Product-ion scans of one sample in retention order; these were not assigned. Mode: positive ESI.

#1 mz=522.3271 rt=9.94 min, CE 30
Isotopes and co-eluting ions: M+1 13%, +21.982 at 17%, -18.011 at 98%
Ion m/z & rel_int \\
59.7273 & 71 \\
88.1120 & 100 \\
156.8867 & 72 \\
158.0005 & 74 \\
164.2782 & 69 \\

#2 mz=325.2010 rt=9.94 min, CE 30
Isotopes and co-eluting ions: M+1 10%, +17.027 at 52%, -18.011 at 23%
Ion m/z & rel_int \\
54.9505 & 80 \\
60.7710 & 85 \\
123.0801 & 100 \\
149.6349 & 79 \\
158.3612 & 90 \\

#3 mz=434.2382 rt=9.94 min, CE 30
Ion m/z & rel_int \\
74.0959 & 38 \\
79.0701 & 27 \\
88.1120 & 100 \\
97.0649 & 42 \\
131.1286 & 31 \\
301.7593 & 29 \\
409.1995 & 31 \\

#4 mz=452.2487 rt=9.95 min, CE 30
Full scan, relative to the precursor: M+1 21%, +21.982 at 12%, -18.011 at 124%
Ion m/z & rel_int \\
86.0420 & 65 \\
89.0594 & 100 \\
106.4853 & 57 \\
133.0864 & 76 \\
358.6199 & 60 \\

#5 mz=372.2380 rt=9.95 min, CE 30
Ion m/z & rel_int \\
74.0964 & 27 \\
88.1122 & 100 \\
102.1277 & 35 \\
269.0547 & 22 \\

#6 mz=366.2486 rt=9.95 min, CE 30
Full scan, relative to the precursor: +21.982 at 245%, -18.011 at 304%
Ion m/z & rel_int \\
56.9249 & 88 \\
197.1716 & 100 \\
200.9721 & 91 \\
286.8738 & 92 \\

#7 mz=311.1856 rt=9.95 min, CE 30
Ion m/z & rel_int \\
65.0734 & 84 \\
100.4376 & 85 \\
111.0617 & 100 \\
147.7027 & 97 \\
185.5023 & 93 \\

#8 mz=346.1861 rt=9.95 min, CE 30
Ion m/z & rel_int \\
81.9317 & 86 \\
88.1124 & 92 \\
92.8711 & 95 \\
156.9920 & 100 \\
237.1114 & 87 \\

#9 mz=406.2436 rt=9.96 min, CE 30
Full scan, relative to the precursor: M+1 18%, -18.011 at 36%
Ion m/z & rel_int \\
75.4026 & 54 \\
87.1397 & 48 \\
88.1119 & 100 \\
97.0644 & 45 \\
159.0037 & 59 \\
389.6382 & 46 \\

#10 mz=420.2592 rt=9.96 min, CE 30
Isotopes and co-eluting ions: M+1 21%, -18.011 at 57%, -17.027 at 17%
Ion m/z & rel_int \\
59.0603 & 100 \\
88.1119 & 79 \\
99.0437 & 65 \\
195.2087 & 71 \\
200.1963 & 64 \\
403.7384 & 64 \\

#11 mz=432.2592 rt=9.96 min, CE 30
Ion m/z & rel_int \\
59.0603 & 20 \\
88.1120 & 100 \\
123.0797 & 20 \\
251.1369 & 20 \\

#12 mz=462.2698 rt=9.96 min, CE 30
Ion m/z & rel_int \\
59.0604 & 38 \\
88.1121 & 100 \\
99.0439 & 41 \\
102.1278 & 90 \\
110.9180 & 29 \\

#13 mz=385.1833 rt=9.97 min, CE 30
Ion m/z & rel_int \\
56.0444 & 47 \\
59.0120 & 41 \\
59.0603 & 42 \\
61.9801 & 42 \\
88.1121 & 100 \\

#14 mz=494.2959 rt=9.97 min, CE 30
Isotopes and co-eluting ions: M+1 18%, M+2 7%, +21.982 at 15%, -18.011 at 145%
Ion m/z & rel_int \\
59.0605 & 100 \\
77.3557 & 79 \\
83.0859 & 71 \\
143.6955 & 76 \\
174.2620 & 79 \\
185.6807 & 71 \\
186.2894 & 69 \\
192.0248 & 70 \\
192.6818 & 77 \\

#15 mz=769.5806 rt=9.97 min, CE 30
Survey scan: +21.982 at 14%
Ion m/z & rel_int \\
88.1121 & 64 \\
88.9342 & 8 \\
157.8454 & 8 \\
184.0736 & 100 \\
214.1790 & 8 \\
359.2181 & 9 \\
404.9489 & 8 \\

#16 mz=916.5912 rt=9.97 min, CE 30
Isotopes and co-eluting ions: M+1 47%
Ion m/z & rel_int \\
99.8628 & 56 \\
124.1800 & 64 \\
165.8202 & 57 \\
247.4785 & 58 \\
252.6650 & 55 \\
639.5445 & 100 \\

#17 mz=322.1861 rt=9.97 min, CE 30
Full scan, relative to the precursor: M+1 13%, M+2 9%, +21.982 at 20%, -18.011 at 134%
Ion m/z & rel_int \\
72.3710 & 83 \\
75.6938 & 87 \\
117.4588 & 93 \\
141.0389 & 98 \\
162.8597 & 92 \\
253.4922 & 100 \\

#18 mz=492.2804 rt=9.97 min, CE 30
Ion m/z & rel_int \\
59.0603 & 40 \\
97.0646 & 41 \\
102.1275 & 100 \\
325.1834 & 37 \\
479.8175 & 36 \\

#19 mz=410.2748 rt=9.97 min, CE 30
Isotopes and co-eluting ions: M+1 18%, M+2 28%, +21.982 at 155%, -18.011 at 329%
Ion m/z & rel_int \\
53.5578 & 100 \\
67.7452 & 98 \\
105.3133 & 84 \\

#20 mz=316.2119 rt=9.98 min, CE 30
Ion m/z & rel_int \\
88.1122 & 70 \\
90.9543 & 74 \\
102.0913 & 100 \\
111.0442 & 91 \\
297.1368 & 69 \\
316.2084 & 75 \\

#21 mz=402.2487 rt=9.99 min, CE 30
Ion m/z & rel_int \\
51.4579 & 43 \\
73.5446 & 45 \\
88.1121 & 100 \\
123.0803 & 52 \\
287.3050 & 49 \\

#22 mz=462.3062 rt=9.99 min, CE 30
Ion m/z & rel_int \\
59.0602 & 46 \\
68.0475 & 36 \\
88.1123 & 100 \\
102.1276 & 94 \\
183.1167 & 35 \\
359.2523 & 36 \\

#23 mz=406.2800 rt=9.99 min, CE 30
Ion m/z & rel_int \\
51.3052 & 60 \\
83.3530 & 56 \\
88.1121 & 100 \\
113.0588 & 58 \\
144.3556 & 59 \\
393.7170 & 63 \\

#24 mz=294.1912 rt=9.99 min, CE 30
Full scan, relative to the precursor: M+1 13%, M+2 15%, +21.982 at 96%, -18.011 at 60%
Ion m/z & rel_int \\
60.3550 & 97 \\
75.2875 & 87 \\
96.7554 & 100 \\
124.2715 & 91 \\

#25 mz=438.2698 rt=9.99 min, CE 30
Ion m/z & rel_int \\
56.9306 & 92 \\
70.0156 & 82 \\
133.1673 & 91 \\
133.8377 & 100 \\
173.0132 & 98 \\

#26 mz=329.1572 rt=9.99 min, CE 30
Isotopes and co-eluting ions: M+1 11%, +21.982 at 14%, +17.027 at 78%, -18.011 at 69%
Ion m/z & rel_int \\
51.4280 & 77 \\
59.5168 & 67 \\
84.1721 & 77 \\
173.4413 & 77 \\
174.2382 & 69 \\
214.3952 & 72 \\
329.1566 & 100 \\

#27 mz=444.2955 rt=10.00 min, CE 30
Ion m/z & rel_int \\
88.1120 & 100 \\
102.1281 & 52 \\
248.7377 & 29 \\
323.8298 & 30 \\

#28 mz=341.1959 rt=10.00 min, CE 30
Ion m/z & rel_int \\
67.0411 & 77 \\
69.0358 & 100 \\
71.0669 & 73 \\
100.0864 & 91 \\

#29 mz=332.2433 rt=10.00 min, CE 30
Ion m/z & rel_int \\
88.1120 & 100 \\
159.1174 & 44 \\
169.0869 & 63 \\
288.2741 & 49 \\

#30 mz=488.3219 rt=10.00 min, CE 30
Ion m/z & rel_int \\
88.1120 & 100 \\
99.6232 & 34 \\
321.7566 & 31 \\

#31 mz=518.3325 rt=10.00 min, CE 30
Ion m/z & rel_int \\
59.0603 & 97 \\
88.1119 & 100 \\
146.0822 & 100 \\
299.6894 & 92 \\
425.9821 & 85 \\

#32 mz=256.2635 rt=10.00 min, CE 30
Ion m/z & rel_int \\
111.0444 & 21 \\
256.2640 & 100 \\

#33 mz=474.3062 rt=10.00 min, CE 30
Ion m/z & rel_int \\
59.0605 & 46 \\
88.1120 & 100 \\
233.9872 & 28 \\
252.8377 & 27 \\

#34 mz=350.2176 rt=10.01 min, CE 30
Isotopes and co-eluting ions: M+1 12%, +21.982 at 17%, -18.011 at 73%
Ion m/z & rel_int \\
54.4183 & 87 \\
86.6471 & 97 \\
95.1950 & 91 \\
129.7530 & 90 \\
135.4100 & 91 \\
150.6797 & 79 \\
324.1066 & 86 \\
335.8761 & 100 \\

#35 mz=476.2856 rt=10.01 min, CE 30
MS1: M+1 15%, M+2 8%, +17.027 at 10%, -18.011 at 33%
Ion m/z & rel_int \\
59.0601 & 100 \\
88.1120 & 85 \\
102.1275 & 65 \\
178.7984 & 58 \\
206.9396 & 65 \\
372.0327 & 61 \\
383.4649 & 62 \\
450.2108 & 70 \\

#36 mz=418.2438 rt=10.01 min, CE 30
Ion m/z & rel_int \\
70.0903 & 29 \\
74.0967 & 30 \\
88.1121 & 100 \\
153.0902 & 31 \\
265.8624 & 31 \\
361.7646 & 32 \\

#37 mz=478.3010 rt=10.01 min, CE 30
Ion m/z & rel_int \\
58.1406 & 10 \\
59.2422 & 10 \\
88.1119 & 100 \\
93.8521 & 9 \\
212.7715 & 9 \\

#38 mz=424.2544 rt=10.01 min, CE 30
Ion m/z & rel_int \\
101.0174 & 84 \\
113.8992 & 73 \\
119.0181 & 88 \\
137.1277 & 82 \\
382.9471 & 100 \\

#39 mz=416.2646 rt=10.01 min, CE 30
Ion m/z & rel_int \\
76.4110 & 39 \\
85.2923 & 37 \\
88.1119 & 100 \\
96.5055 & 36 \\
119.0853 & 53 \\
133.4224 & 38 \\
181.5907 & 39 \\

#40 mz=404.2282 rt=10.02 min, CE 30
Ion m/z & rel_int \\
52.6765 & 29 \\
88.1121 & 100 \\
133.9250 & 26 \\
226.2117 & 29 \\

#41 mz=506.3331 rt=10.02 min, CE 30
Ion m/z & rel_int \\
64.3503 & 29 \\
67.8496 & 28 \\
73.6158 & 29 \\
75.9921 & 27 \\
88.1120 & 100 \\
151.3412 & 33 \\
385.4908 & 30 \\
397.4736 & 31 \\

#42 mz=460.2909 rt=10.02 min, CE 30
Ion m/z & rel_int \\
86.0818 & 41 \\
88.1123 & 95 \\
119.0854 & 70 \\
159.0647 & 100 \\
266.1172 & 44 \\
383.3148 & 85 \\

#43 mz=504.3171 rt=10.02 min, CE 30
Ion m/z & rel_int \\
59.0603 & 70 \\
88.1119 & 100 \\
110.0788 & 49 \\
123.0801 & 55 \\
130.1483 & 48 \\

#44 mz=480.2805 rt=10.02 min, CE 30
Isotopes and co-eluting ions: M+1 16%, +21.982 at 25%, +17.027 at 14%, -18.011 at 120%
Ion m/z & rel_int \\
59.0607 & 71 \\
88.1120 & 100 \\
94.1186 & 75 \\
109.9002 & 82 \\

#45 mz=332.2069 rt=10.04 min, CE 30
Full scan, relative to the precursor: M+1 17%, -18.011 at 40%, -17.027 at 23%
Ion m/z & rel_int \\
51.5433 & 48 \\
53.1381 & 45 \\
74.1509 & 48 \\
75.6350 & 59 \\
82.4603 & 45 \\
88.1115 & 100 \\
103.5378 & 46 \\
110.5064 & 59 \\
159.7460 & 42 \\
169.0871 & 74 \\
237.8235 & 49 \\

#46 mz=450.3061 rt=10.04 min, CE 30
Ion m/z & rel_int \\
59.0603 & 74 \\
88.1122 & 100 \\
97.0653 & 94 \\
104.9694 & 53 \\
109.0650 & 56 \\
123.8472 & 54 \\
168.7919 & 54 \\
173.1524 & 52 \\
175.8397 & 62 \\
438.0967 & 58 \\

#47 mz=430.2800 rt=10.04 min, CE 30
Ion m/z & rel_int \\
52.7983 & 38 \\
54.7866 & 35 \\
55.0646 & 35 \\
81.5683 & 37 \\
88.1120 & 100 \\
105.5065 & 42 \\
137.2431 & 35 \\
150.7986 & 36 \\
155.2442 & 42 \\
243.8742 & 36 \\

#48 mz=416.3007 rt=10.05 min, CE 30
Ion m/z & rel_int \\
59.0604 & 66 \\
67.9338 & 39 \\
88.1120 & 100 \\
102.1021 & 46 \\

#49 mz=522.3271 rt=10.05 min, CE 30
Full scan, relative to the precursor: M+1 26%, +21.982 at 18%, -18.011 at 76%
Ion m/z & rel_int \\
67.7378 & 56 \\
88.1120 & 100 \\
250.1483 & 60 \\
485.9967 & 61 \\

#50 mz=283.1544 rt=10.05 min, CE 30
Ion m/z & rel_int \\
77.0793 & 93 \\
79.3281 & 86 \\
101.4947 & 83 \\
105.7220 & 89 \\
130.8338 & 98 \\
144.3330 & 100 \\
199.3448 & 88 \\
220.6867 & 83 \\

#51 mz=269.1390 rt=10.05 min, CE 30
Ion m/z & rel_int \\
52.0421 & 81 \\
77.1093 & 90 \\
108.9205 & 79 \\
169.1411 & 100 \\

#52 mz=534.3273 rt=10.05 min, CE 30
Ion m/z & rel_int \\
59.0602 & 100 \\
88.1120 & 67 \\
89.9415 & 69 \\
208.8884 & 73 \\
295.9320 & 67 \\
380.9928 & 67 \\
508.1630 & 61 \\

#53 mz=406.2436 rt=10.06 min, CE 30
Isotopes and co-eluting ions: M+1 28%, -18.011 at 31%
Ion m/z & rel_int \\
62.6192 & 100 \\
73.3541 & 98 \\

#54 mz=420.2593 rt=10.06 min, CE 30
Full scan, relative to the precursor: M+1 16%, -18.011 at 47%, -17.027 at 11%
Ion m/z & rel_int \\
51.1867 & 75 \\
64.3170 & 67 \\
88.1125 & 88 \\
105.2962 & 80 \\
110.7948 & 69 \\
111.9361 & 72 \\
127.2239 & 71 \\
311.2792 & 100 \\

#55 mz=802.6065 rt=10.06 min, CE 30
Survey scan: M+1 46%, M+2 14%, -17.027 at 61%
Ion m/z & rel_int \\
184.0521 & 5 \\
184.0731 & 100 \\
744.5571 & 7 \\

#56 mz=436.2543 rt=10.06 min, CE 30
Ion m/z & rel_int \\
63.0420 & 8 \\
71.0854 & 10 \\
76.0674 & 9 \\
149.0232 & 100 \\
157.0842 & 9 \\
167.0341 & 22 \\
170.8482 & 11 \\
201.8966 & 9 \\
405.4026 & 9 \\

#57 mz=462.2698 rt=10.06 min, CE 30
Ion m/z & rel_int \\
52.4077 & 45 \\
66.7165 & 47 \\
78.9624 & 47 \\
90.7898 & 55 \\
102.1274 & 100 \\
124.3867 & 43 \\
136.5754 & 41 \\
138.4769 & 41 \\
332.9415 & 57 \\

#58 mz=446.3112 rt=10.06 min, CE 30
Ion m/z & rel_int \\
50.7494 & 26 \\
57.9749 & 26 \\
58.5584 & 26 \\
68.9588 & 23 \\
76.6357 & 30 \\
88.1120 & 100 \\
100.7588 & 27 \\
141.3314 & 24 \\
347.5723 & 26 \\

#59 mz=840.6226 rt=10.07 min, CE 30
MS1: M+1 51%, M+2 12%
Ion m/z & rel_int \\
175.9670 & 4 \\
182.2338 & 3 \\
184.0733 & 100 \\
251.1665 & 3 \\
251.2956 & 3 \\
261.7935 & 4 \\
341.3044 & 4 \\
625.5206 & 7 \\
772.6335 & 5 \\
782.5651 & 6 \\

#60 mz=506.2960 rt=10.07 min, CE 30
Ion m/z & rel_int \\
70.9676 & 42 \\
77.9192 & 47 \\
85.0653 & 41 \\
88.1121 & 100 \\
99.0442 & 44 \\
115.0755 & 47 \\
327.9553 & 40 \\
415.8558 & 41 \\

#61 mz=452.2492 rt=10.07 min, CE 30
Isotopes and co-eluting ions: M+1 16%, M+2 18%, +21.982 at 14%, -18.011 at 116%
Ion m/z & rel_int \\
82.0287 & 67 \\
133.0863 & 96 \\
239.1484 & 100 \\
365.3435 & 82 \\
405.3766 & 85 \\

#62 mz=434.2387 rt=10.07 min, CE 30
Ion m/z & rel_int \\
61.0809 & 44 \\
74.0967 & 50 \\
88.1118 & 100 \\
99.0435 & 51 \\
194.2131 & 46 \\
220.1529 & 47 \\
388.0185 & 44 \\

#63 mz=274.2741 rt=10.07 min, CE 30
Ion m/z & rel_int \\
113.0594 & 21 \\
193.1230 & 28 \\
239.1282 & 22 \\
274.2740 & 100 \\

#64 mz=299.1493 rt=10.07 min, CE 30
Ion m/z & rel_int \\
53.3050 & 100 \\
53.4451 & 97 \\
67.7350 & 93 \\
84.3807 & 88 \\
92.3932 & 93 \\
187.7900 & 92 \\
189.1071 & 91 \\

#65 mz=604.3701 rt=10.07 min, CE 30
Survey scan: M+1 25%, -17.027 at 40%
Ion m/z & rel_int \\
100.0858 & 12 \\
107.1187 & 12 \\
177.1621 & 13 \\
427.2495 & 100 \\
469.9934 & 15 \\
515.8146 & 16 \\
577.2095 & 13 \\

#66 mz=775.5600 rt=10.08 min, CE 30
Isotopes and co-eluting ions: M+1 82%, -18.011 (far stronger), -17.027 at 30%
Ion m/z & rel_int \\
95.0853 & 18 \\
99.9105 & 19 \\
169.0181 & 20 \\
184.0736 & 47 \\
215.2602 & 18 \\
589.5195 & 100 \\

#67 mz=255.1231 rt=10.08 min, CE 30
Ion m/z & rel_int \\
85.9899 & 59 \\
111.0433 & 100 \\
167.1089 & 75 \\
169.0974 & 73 \\

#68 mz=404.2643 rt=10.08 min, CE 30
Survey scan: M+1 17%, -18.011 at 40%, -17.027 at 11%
Ion m/z & rel_int \\
55.0629 & 31 \\
68.9554 & 27 \\
88.1121 & 100 \\
97.0650 & 46 \\
99.0441 & 36 \\
107.0288 & 32 \\

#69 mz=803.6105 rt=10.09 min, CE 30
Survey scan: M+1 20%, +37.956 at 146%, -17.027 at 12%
Ion m/z & rel_int \\
86.0961 & 20 \\
102.8732 & 5 \\
130.1424 & 4 \\
146.9817 & 60 \\
184.0733 & 100 \\
185.0772 & 12 \\
257.0110 & 5 \\
304.3694 & 4 \\
309.8361 & 4 \\
589.5223 & 6 \\
599.5082 & 12 \\
621.4852 & 79 \\
745.4682 & 27 \\

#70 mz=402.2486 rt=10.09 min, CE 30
Ion m/z & rel_int \\
88.1120 & 100 \\
102.1277 & 66 \\
225.1982 & 59 \\
234.2967 & 45 \\

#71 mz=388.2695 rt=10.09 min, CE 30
Ion m/z & rel_int \\
59.0602 & 30 \\
88.1121 & 100 \\
283.0436 & 22 \\
313.3485 & 23 \\

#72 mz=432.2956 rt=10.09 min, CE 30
Ion m/z & rel_int \\
67.4158 & 25 \\
72.0035 & 26 \\
88.1120 & 100 \\

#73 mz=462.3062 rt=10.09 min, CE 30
Ion m/z & rel_int \\
55.2615 & 52 \\
61.1302 & 47 \\
76.2808 & 51 \\
88.1121 & 100 \\
121.1012 & 60 \\

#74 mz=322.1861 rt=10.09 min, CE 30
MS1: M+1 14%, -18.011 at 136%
Ion m/z & rel_int \\
59.0202 & 92 \\
73.9323 & 96 \\
85.0444 & 100 \\
264.0778 & 100 \\

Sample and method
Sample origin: Caenorhabditis elegans
Acquired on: Thermo Orbitrap ID-X Tribrid
Medium: NGM plates with OP50, 51 mM NaCl
Genotype: osm-8(dr170) mutant
Method: positive mode lipidomics, C18
Time: day 1 adult
Material: whole worms (day 1 adults)
Sample: sample source: C.Elegans tissue
Project: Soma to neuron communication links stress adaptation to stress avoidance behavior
